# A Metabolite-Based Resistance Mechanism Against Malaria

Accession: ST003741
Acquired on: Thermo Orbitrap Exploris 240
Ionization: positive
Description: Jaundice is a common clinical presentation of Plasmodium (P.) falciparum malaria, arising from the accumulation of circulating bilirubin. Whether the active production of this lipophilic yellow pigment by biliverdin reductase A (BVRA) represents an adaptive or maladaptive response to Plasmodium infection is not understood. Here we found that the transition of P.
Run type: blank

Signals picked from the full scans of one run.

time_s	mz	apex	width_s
481	316.2112	1.0e4	21
482	112.0502	1.0e4	30
484	307.8916	3.3e4	10
484	351.8431	1.5e4	86
484	293.8845	9.7e3	34
484	288.1800	9.5e3	15
484	91.0580	9.1e3	7
485	162.9806	1.8e4	133
485	557.4440	1.2e4	38
485	403.8088	1.0e4	18
485	370.2792	9.2e3	18
486	194.9746	1.9e4	77
486	62.0599	1.4e4	44
486	158.9635	1.3e4	27
486	324.2373	1.1e4	27
486	257.1355	9.9e3	27
487	158.1648	2.4e4	75
487	133.1050	1.8e4	428
487	114.1274	1.1e4	140
487	196.1539	1.0e4	20
487	309.9133	1.0e4	31
487	452.3573	9.2e3	21
487	141.9830	3.1e4	156
487	360.8741	2.5e4	87
487	375.8791	1.3e4	47
487	163.9646	1.0e4	18
487	183.1681	9.8e3	37
487	163.1226	9.1e3	22
488	304.2948	1.5e4	4
488	296.1698	9.3e3	12
489	312.8392	1.4e4	48
489	511.8370	1.1e4	30
489	185.9775	1.1e4	40
489	402.2324	9.2e3	35
490	361.8719	3.0e4	86
490	119.1176	1.7e4	62
490	112.0503	1.1e4	13
490	365.3447	9.9e3	16
491	195.9930	1.2e4	36
491	456.8200	1.1e4	10
492	182.9807	1.1e4	51
492	280.0961	9.3e3	22
492	211.9460	9.1e3	10
493	307.8908	2.8e4	9
493	306.8940	2.4e4	17
493	387.8349	1.6e4	70
493	149.9524	1.4e4	69
493	202.9983	1.1e4	12
494	169.1695	9.2e3	12
495	139.9876	7.3e4	155
495	140.9954	6.8e4	707
495	103.1227	5.2e4	39
495	187.9839	2.0e4	216
495	303.8831	1.5e4	24
495	709.5134	1.4e4	23
496	212.9438	4.2e4	86
496	302.1955	1.4e4	38
496	199.9876	1.1e4	53
496	362.8696	1.1e4	82
497	173.1361	1.2e4	63
498	160.9852	4.0e4	38
498	272.1851	1.5e4	33
498	296.8654	1.4e4	67
498	608.3838	9.6e3	17
498	382.2791	9.1e3	6
498	202.9150	1.7e4	90
498	370.2791	1.1e4	10
498	129.1384	9.8e3	19
498	143.9965	9.7e3	37
498	312.2374	9.1e3	6
499	375.3209	7.1e4	35
499	73.0839	1.2e4	29
499	252.1883	1.1e4	6
499	393.2967	1.0e4	79
499	120.0805	1.0e4	15
499	182.9847	9.5e3	9
500	394.3416	2.9e4	35
500	217.1906	1.4e4	18
500	169.0967	1.2e4	27
500	288.1570	1.0e4	17
500	357.2821	9.4e3	11
501	175.9542	9.2e4	11
501	273.1381	8.1e4	13
501	177.9512	3.6e4	9
501	215.9828	3.0e4	9
501	275.1096	2.7e4	9
501	231.0833	2.3e4	6
501	416.3724	1.7e4	12
501	333.1149	1.7e4	6
501	287.1459	1.6e4	15
501	364.7803	1.6e4	6
501	112.8954	1.3e4	10
501	352.2322	1.2e4	6
501	319.1355	1.2e4	7
501	226.1797	1.1e4	39
501	339.7824	1.1e4	5
501	363.7822	1.1e4	4
501	72.0442	1.0e4	56
501	433.2829	9.5e3	12
502	174.9563	8.0e4	9
